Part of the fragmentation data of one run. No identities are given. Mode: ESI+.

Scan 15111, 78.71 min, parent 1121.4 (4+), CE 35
Ion m/z|norm. int.
1939.9|100
1975.5|59
1998.9|45
1987.7|29
1992.7|23
1969.3|19
1979.7|18
1976.9|17
1903.8|16
1348.5|12
1931.3|12
1999.8|12
1248.1|11
1997.8|9

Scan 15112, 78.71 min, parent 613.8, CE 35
Ion m/z|norm. int.
596.1|100
592.5|31
570.2|29
597.7|25
606.2|25
451.3|21
544.8|20
293.3|19
422.6|18
484.6|18
378.3|17
353.3|17
440.2|15
581.6|15

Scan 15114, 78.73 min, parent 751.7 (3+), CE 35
Ion m/z|norm. int.
991.3|100
1985.4|35
1963.9|31
1973.0|27
1913.2|24
1990.5|14
992.1|11
1093.5|10
650.1|10
1991.2|9
1970.4|9
1981.1|8
1984.1|7
1931.6|7

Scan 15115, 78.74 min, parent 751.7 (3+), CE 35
Ion m/z|norm. int.
1994.2|100
1991.5|57
1963.6|56
1989.8|52
1917.8|46
1962.2|46
1997.2|38
991.0|35
1983.5|35
1934.3|24
1913.5|19
1977.5|18
1992.9|14
1951.3|14

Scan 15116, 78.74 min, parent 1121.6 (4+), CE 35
Ion m/z|norm. int.
1980.1|100
1932.8|57
1977.3|57
1984.7|39
1954.0|38
1889.3|26
1956.2|24
1987.0|21
1965.7|18
1973.0|18
1994.2|16
1907.6|14
1958.0|13
1247.8|12

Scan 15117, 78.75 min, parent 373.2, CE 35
Ion m/z|norm. int.
355.2|100
279.3|18
337.2|13
229.2|11
133.1|10
210.9|7
205.3|6
272.9|5
327.3|5
295.5|5
283.8|5
354.4|5
173.3|5
298.8|4

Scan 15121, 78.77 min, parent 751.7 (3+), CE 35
Ion m/z|norm. int.
991.8|100
991.0|91
1947.0|39
1994.6|22
1983.9|20
1915.5|16
1985.8|12
1964.7|12
1981.7|9
1990.9|9
1093.4|8
923.9|8
1059.2|7
855.1|7

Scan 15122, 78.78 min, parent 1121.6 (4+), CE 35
Ion m/z|norm. int.
1987.7|100
1945.7|32
1981.5|17
1971.1|16
1348.4|12
1949.4|11
1247.9|11
1933.2|9
1943.6|9
1991.8|8
1934.5|8
1979.1|8
1196.2|7
1931.4|7

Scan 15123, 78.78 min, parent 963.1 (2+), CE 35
Ion m/z|norm. int.
802.0|100
1872.1|19
1881.6|15
1925.8|13
666.0|11
1861.6|11
802.7|11
818.1|10
622.5|9
1860.3|9
900.3|8
1207.3|7
1877.3|7
1636.0|7

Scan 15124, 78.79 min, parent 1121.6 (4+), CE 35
Ion m/z|norm. int.
1992.0|100
1989.3|97
1984.7|82
1999.6|59
1934.8|51
1968.8|34
1995.3|24
1986.8|18
1990.6|18
1998.7|18
1966.4|16
1926.1|16
1993.9|15
1929.2|14

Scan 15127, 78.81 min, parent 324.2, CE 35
Ion m/z|norm. int.
268.1|100
212.1|4
306.3|3

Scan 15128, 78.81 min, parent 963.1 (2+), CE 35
Ion m/z|norm. int.
1906.3|100
1912.2|82
1905.2|31
1880.4|30
1925.2|20
1915.7|20
1907.2|17
1903.3|16
1900.2|14
1883.9|14
802.1|13
1914.9|12
1924.0|11
1911.2|9

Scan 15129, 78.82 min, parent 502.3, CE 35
Ion m/z|norm. int.
362.3|100
485.3|40
361.5|9
354.5|9
288.3|8
387.8|5
467.1|5
385.5|4
441.6|4
271.2|4
405.6|3
327.6|3
472.4|3
375.7|3

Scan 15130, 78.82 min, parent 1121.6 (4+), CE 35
Ion m/z|norm. int.
1995.7|100
1936.2|89
1962.1|81
1988.1|64
1888.1|41
1865.9|30
1920.4|29
1929.7|27
1957.9|26
1967.9|24
1979.2|23
1971.0|23
1968.7|22
1899.6|21

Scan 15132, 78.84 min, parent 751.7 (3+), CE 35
Ion m/z|norm. int.
1993.0|100
991.3|66
1968.4|62
1996.1|54
1956.2|51
1994.4|50
1984.5|37
1967.3|37
1963.9|29
1996.7|28
1983.0|26
1981.1|24
1999.3|23
1938.3|22

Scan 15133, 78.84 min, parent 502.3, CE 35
Ion m/z|norm. int.
362.2|100
485.3|25
484.2|8
390.1|2
480.9|2
194.2|2

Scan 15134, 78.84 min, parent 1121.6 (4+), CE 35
Ion m/z|norm. int.
1912.1|100
1998.9|95
1971.0|62
1994.6|59
1928.8|51
1997.7|47
1961.2|38
1984.3|29
1992.4|25
1968.3|23
1932.6|22
1966.8|20
1942.6|20
1995.5|20

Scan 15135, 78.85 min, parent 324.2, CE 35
Ion m/z|norm. int.
268.1|100

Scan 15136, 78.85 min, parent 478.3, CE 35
Ion m/z|norm. int.
337.3|100
460.2|10
319.2|2

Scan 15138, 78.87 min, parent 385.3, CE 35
Ion m/z|norm. int.
322.3|100
339.2|14
321.6|11
367.3|6
254.9|5
299.1|4
130.1|3
243.1|3
368.3|3
269.4|2

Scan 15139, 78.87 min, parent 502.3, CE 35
Ion m/z|norm. int.
362.4|100
485.3|25
361.2|25
269.8|6

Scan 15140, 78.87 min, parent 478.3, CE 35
Ion m/z|norm. int.
337.4|100
460.3|9

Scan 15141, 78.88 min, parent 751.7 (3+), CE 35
Ion m/z|norm. int.
1999.0|100
1990.6|43
991.2|42
1912.6|41
1984.8|39
1968.0|36
1983.8|30
1972.3|28
1958.6|25
1996.6|25
1903.9|21
1973.9|20
1962.8|20
1898.3|19

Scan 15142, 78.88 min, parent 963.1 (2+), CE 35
Ion m/z|norm. int.
1925.3|100
1897.0|81
1816.7|40
1803.8|38
1922.3|33
1918.2|29
1829.8|27
802.0|26
1868.0|23
1850.9|23
1848.8|22
1906.7|22
1926.2|22
1903.0|22

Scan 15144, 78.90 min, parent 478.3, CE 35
Ion m/z|norm. int.
337.4|100
460.4|12

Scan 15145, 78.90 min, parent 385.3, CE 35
Ion m/z|norm. int.
322.1|100
367.2|14
349.4|5
339.4|5
162.4|4
325.4|4
326.3|3
268.9|3
371.1|2
297.1|2

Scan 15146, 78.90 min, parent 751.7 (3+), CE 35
Ion m/z|norm. int.
1992.4|100
1984.2|56
1988.0|40
1961.9|39
1983.0|12
1929.0|12
991.0|10
1974.9|8
1986.7|7
1926.7|7
1971.1|7
1964.0|7
1893.8|7
991.7|7

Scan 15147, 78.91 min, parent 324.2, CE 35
Ion m/z|norm. int.
268.2|100
285.2|6
306.2|5
212.2|3
282.4|2

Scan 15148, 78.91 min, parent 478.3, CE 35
Ion m/z|norm. int.
338.4|100
337.3|17
461.3|5
470.1|3
442.0|2
374.5|2
404.7|2

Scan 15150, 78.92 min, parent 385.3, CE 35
Ion m/z|norm. int.
322.1|100
322.8|12
339.4|9
367.2|8
147.1|8
299.6|4
295.4|4
368.0|4
338.3|4
265.2|4
130.1|4
293.2|3

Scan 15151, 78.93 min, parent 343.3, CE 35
Ion m/z|norm. int.
325.3|100

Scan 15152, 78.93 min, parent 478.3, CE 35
Ion m/z|norm. int.
338.3|100
337.3|20
461.0|8
436.9|5
351.8|2

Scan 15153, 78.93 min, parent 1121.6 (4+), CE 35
Ion m/z|norm. int.
1976.7|100
1966.6|67
1890.4|60
1985.4|55
1987.0|48
1947.7|43
1968.5|39
1993.8|36
1969.3|35
1896.7|34
1983.9|33
1973.7|26
1994.9|23
1961.9|22

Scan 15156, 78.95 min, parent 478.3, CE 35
Ion m/z|norm. int.
338.4|100
337.2|16
461.5|3
460.8|3

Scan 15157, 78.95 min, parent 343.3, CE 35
Ion m/z|norm. int.
325.3|100
324.7|8
307.3|7
287.1|2

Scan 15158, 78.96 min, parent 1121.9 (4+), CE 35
Ion m/z|norm. int.
1943.5|100
1990.3|86
1979.8|54
1997.2|33
1975.0|24
1897.8|21
1992.8|20
1972.3|19
1937.4|18
1961.7|18
1987.7|17
1848.6|16
1994.9|15
1984.8|15

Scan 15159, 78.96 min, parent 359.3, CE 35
Ion m/z|norm. int.
341.3|100
265.5|14
323.5|12
251.1|10
135.3|6
255.1|6
270.4|6
158.6|6
260.4|5
313.4|5
187.0|3
141.1|2

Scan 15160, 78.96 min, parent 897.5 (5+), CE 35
Ion m/z|norm. int.
1925.5|100
1996.2|97
1984.5|43
1993.0|33
1988.6|32
1928.5|26
1930.3|26
1952.1|24
1946.5|19
1886.1|18
1927.1|16
1899.3|15
1962.2|15
1951.1|11

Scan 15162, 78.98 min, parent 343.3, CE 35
Ion m/z|norm. int.
325.3|100
269.0|3

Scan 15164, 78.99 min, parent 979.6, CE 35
Ion m/z|norm. int.
895.8|100
649.2|57
950.7|28
918.5|27
484.2|26
759.4|25
337.4|11
689.5|10
920.0|8

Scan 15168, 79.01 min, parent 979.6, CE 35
Ion m/z|norm. int.
478.0|100
502.3|72
952.5|57
709.2|49
904.5|49
961.7|29
326.3|27
574.8|12
640.3|7

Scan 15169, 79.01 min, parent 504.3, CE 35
Ion m/z|norm. int.
363.4|100
362.2|41
361.4|36
486.4|19
249.3|8
485.3|7
270.0|7
495.4|7
355.3|6
383.3|6
434.9|3
487.7|3
271.2|3
444.2|3

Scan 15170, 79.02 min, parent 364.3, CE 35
Ion m/z|norm. int.
255.4|100
117.1|86
273.9|81
346.2|77
221.9|70
107.1|61
355.4|49
237.3|47
155.0|42
263.1|39
275.9|31
330.0|28
310.6|25
297.2|25

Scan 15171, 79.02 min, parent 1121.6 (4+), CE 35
Ion m/z|norm. int.
1976.6|100
1975.9|100
1990.2|76
1985.7|71
1932.7|68
1993.5|59
1952.6|59
1948.3|54
1196.2|45
1999.5|42
1937.4|38
1248.2|33
1983.0|32
1941.5|30

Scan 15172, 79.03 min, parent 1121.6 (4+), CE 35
Ion m/z|norm. int.
1974.0|100
1959.0|35
1988.6|34
1975.7|30
1941.8|28
1979.5|26
1918.8|25
1984.9|20
1983.7|19
1958.1|16
1993.3|16
1999.3|15
1967.4|15
1790.6|13

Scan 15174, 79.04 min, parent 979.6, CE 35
Ion m/z|norm. int.
502.2|100
478.2|62
588.0|37
361.2|36
441.4|29
436.4|20
961.0|20
961.9|20
725.5|15
919.6|13
656.2|13
918.5|12

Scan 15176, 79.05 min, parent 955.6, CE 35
Ion m/z|norm. int.
478.4|100
900.7|89
337.4|53
907.6|44
530.4|38
925.2|25
940.8|25
649.1|14
843.1|11
759.5|10
811.7|9
844.7|8
677.2|7

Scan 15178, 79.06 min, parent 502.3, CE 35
Ion m/z|norm. int.
363.4|100
362.4|17
361.4|16
486.3|11
487.2|4
278.2|4
355.1|4
469.6|3
387.5|3
309.1|2
304.5|2
187.1|2

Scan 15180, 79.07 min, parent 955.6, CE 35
Ion m/z|norm. int.
478.2|100
337.2|66
936.7|53
886.1|34
883.4|25
477.5|20
881.1|12
921.6|11
938.0|9
372.7|7
907.8|7
613.9|7
490.1|6
892.1|5

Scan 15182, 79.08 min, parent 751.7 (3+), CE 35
Ion m/z|norm. int.
1966.5|100
1973.9|51
1994.6|48
1998.5|45
1977.7|42
1987.0|39
1980.2|33
1983.2|32
1951.7|31
1912.6|31
1889.2|21
1957.9|20
1941.3|20
1993.7|19

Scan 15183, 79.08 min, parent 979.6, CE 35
Ion m/z|norm. int.
503.2|100
502.2|88
595.4|64
479.3|59
747.5|53
851.9|52
337.7|47
946.8|30
693.6|25
953.7|25
361.3|24
934.4|23
427.4|21
962.6|7

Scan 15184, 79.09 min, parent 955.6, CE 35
Ion m/z|norm. int.
478.3|100
479.1|96
368.9|82
338.1|45
497.3|44
428.9|42
690.4|19

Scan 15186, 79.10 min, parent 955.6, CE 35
Ion m/z|norm. int.
478.2|100
337.4|84
825.7|45
643.7|26
562.2|25
717.7|22
848.8|19
891.4|18
452.2|10
865.7|9
938.5|9

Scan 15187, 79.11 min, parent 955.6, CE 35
Ion m/z|norm. int.
479.4|100
842.6|87
338.3|77
478.7|59
430.1|59
584.7|50
477.8|33
895.6|32
501.2|31
711.3|27
442.2|24
337.4|23
875.4|20
426.6|18

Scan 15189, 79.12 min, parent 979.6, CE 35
Ion m/z|norm. int.
867.3|100
908.6|49
677.2|30
645.5|7

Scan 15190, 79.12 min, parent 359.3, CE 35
Ion m/z|norm. int.
341.2|100
251.4|15
313.4|6
265.4|5
182.9|4
233.1|3
314.2|3
350.4|3
315.0|3
196.1|3
323.4|2

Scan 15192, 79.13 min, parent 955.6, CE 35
Ion m/z|norm. int.
478.2|100
337.5|70
479.0|42
938.4|25
908.3|20
943.5|18
338.6|18
654.3|16
479.7|15
859.0|14
443.7|14
614.4|13
452.3|11
929.1|10

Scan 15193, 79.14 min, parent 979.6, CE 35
Ion m/z|norm. int.
501.9|100
478.4|66
908.7|60
337.5|57
544.7|18

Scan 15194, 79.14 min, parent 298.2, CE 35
Ion m/z|norm. int.
280.3|100
270.0|5
262.2|5
279.0|3
182.0|3
271.0|2
244.3|2

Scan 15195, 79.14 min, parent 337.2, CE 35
Ion m/z|norm. int.
319.3|100
263.4|17
177.2|14
161.1|13
328.3|11
191.6|11
243.4|11
147.2|11
320.3|11
150.9|10
301.4|10
203.5|9
245.4|8
179.1|8

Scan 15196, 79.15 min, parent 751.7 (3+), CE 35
Ion m/z|norm. int.
1956.8|100
1965.8|60
991.0|34
1981.1|31
1965.2|31
1997.5|27
1987.6|20
1972.7|19
1953.2|18
1985.9|17
1930.5|10
1979.8|10
1946.3|10
1958.0|9

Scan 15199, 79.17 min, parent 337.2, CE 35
Ion m/z|norm. int.
319.3|100
263.4|26
134.9|22
245.3|14
163.2|9
121.0|8
139.2|7
194.3|7
107.0|7
175.1|6
277.3|6
166.9|6
109.2|5
189.2|5

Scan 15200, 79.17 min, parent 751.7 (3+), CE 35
Ion m/z|norm. int.
1978.1|100
991.3|76
1998.4|30
1996.4|29
1960.5|24
1986.6|24
1969.4|23
1954.0|22
1984.3|19
1976.5|16
1985.8|15
1924.3|13
992.0|11
1951.0|11

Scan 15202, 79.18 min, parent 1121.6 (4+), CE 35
Ion m/z|norm. int.
1996.4|100
1935.2|56
1960.3|33
1981.4|33
1952.9|28
1961.2|22
1979.2|22
1826.0|22
1991.2|20
1914.4|19
1992.9|19
1984.2|19
1968.0|18
1997.6|15

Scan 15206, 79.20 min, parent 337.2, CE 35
Ion m/z|norm. int.
319.3|100
263.1|27
309.4|15
175.2|13
147.1|12
161.2|11
153.1|9
151.2|8
189.2|7
135.2|7
163.1|7
245.5|6
159.3|6
279.1|6

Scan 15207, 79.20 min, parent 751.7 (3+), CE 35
Ion m/z|norm. int.
1973.9|100
991.2|96
1808.2|73
1985.2|68
1983.5|56
1878.4|54
1958.2|50
1973.1|43
1988.2|43
1952.9|41
1948.6|41
1922.8|38
1975.0|34
1979.3|33

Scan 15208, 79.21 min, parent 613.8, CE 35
Ion m/z|norm. int.
578.4|100
596.0|68
455.5|36
568.2|35
258.5|34
269.3|29
553.6|24
596.7|18
402.3|16
575.1|14
513.2|13
492.6|9
464.2|8

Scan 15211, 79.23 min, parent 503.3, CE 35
Ion m/z|norm. int.
362.3|100
361.3|26
485.3|9
270.4|3
484.4|2

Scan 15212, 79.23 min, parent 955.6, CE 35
Ion m/z|norm. int.
781.2|100
480.5|38
634.7|32
731.2|26
479.0|21
883.5|21
940.8|20
765.3|20
507.9|19
383.5|17
921.8|15
266.3|14
908.5|14
338.1|12

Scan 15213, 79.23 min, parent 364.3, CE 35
Ion m/z|norm. int.
346.4|100
318.2|58
119.0|49
295.3|47
315.2|37
341.8|33
345.7|30
209.2|27
131.2|27
261.3|21
257.0|21
149.1|21
125.1|18
347.1|17

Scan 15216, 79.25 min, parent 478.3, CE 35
Ion m/z|norm. int.
337.3|100
460.2|6

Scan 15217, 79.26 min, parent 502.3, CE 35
Ion m/z|norm. int.
362.4|100
361.4|14
485.2|12

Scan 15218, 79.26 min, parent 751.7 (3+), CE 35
Ion m/z|norm. int.
1993.7|100
1992.7|44
991.2|39
1999.7|39
1990.3|28
1943.2|25
1941.8|17
1970.9|16
1980.9|14
1955.6|13
1989.7|12
1873.6|12
1922.9|11
1987.5|11

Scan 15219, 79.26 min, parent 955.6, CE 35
Ion m/z|norm. int.
338.5|100
478.3|84
339.4|27

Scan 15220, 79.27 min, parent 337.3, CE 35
Ion m/z|norm. int.
319.4|100
163.1|12
133.0|10
245.2|10
161.1|10
263.3|9
239.5|8
147.1|5
165.2|5
189.2|5
175.2|5
179.2|4
119.0|4
107.0|3

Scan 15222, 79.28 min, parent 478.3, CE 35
Ion m/z|norm. int.
337.3|100
460.2|6

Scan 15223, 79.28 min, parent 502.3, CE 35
Ion m/z|norm. int.
362.3|100
361.4|24
485.4|6
269.2|3
484.2|2

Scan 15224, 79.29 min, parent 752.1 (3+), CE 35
Ion m/z|norm. int.
1989.5|100
991.0|42
1988.6|30
1990.7|28
1995.5|26
1962.9|22
991.7|21
1917.3|20
1969.1|18
1961.3|15
1982.6|15
1955.9|12
1980.7|11
1979.0|9

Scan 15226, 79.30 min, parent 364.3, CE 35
Ion m/z|norm. int.
346.0|100
355.0|54
361.6|32
333.4|24
355.8|20
159.4|18
215.1|18
202.9|17
346.9|16
320.2|16
251.4|15
337.3|15
124.9|14
265.2|9

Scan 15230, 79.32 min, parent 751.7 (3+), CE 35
Ion m/z|norm. int.
1968.0|100
1951.7|65
1999.5|61
1969.5|58
1947.6|50
1981.2|38
991.4|32
1973.1|30
1993.2|27
1992.4|27
1998.3|22
1965.1|21
1956.3|20
1985.1|18

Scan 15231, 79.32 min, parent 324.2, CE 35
Ion m/z|norm. int.
268.2|100
306.2|3
212.1|2

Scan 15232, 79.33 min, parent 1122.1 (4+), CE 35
Ion m/z|norm. int.
1948.3|100
1952.9|52
1985.5|46
1970.5|41
1982.0|32
1984.0|30
1974.4|28
1997.7|27
1348.4|24
1945.9|21
1973.5|20
1978.9|20
1966.4|17
1008.5|17

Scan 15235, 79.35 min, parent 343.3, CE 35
Ion m/z|norm. int.
325.4|100
297.2|3
307.2|3

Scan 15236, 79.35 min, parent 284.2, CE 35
Ion m/z|norm. int.
132.0|100
238.2|73
266.1|62
86.0|10
135.2|7
248.3|5
200.2|4
109.0|2
252.3|2

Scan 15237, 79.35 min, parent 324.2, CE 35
Ion m/z|norm. int.
268.1|100
212.0|4

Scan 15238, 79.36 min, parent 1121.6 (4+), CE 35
Ion m/z|norm. int.
1983.7|100
1942.6|16
1962.1|14
1956.3|13
1991.2|13
1919.6|11
1947.7|11
1939.1|10
1986.2|9
1991.9|9
1949.8|8
1941.9|7
1994.9|7
1885.2|7

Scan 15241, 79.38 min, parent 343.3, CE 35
Ion m/z|norm. int.
325.3|100
307.3|3
297.3|3

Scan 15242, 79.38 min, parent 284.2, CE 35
Ion m/z|norm. int.
132.0|100
238.2|72
266.1|57
86.0|11
135.0|4
247.4|4
153.1|3
275.4|3
261.5|2

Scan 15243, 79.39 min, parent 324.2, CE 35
Ion m/z|norm. int.
268.2|100
212.2|4

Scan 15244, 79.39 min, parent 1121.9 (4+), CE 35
Ion m/z|norm. int.
1999.2|100
1972.2|48
1924.6|19
1946.0|18
1992.5|16
1968.7|16
1956.1|16
1921.0|15
1995.2|15
1982.0|13
1954.6|12
1991.0|10
1892.0|10
1964.3|9

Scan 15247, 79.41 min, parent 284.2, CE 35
Ion m/z|norm. int.
132.0|100
266.1|62
238.2|60
153.0|7
86.3|4
267.5|3
135.0|3
230.2|2
107.2|2

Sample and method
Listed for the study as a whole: food metagenome, blank sample
Mass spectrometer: LTQ-FT (Thermo Fisher Scientific)
This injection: organism: food metagenome; food: Cheese (Parmesan)
Project: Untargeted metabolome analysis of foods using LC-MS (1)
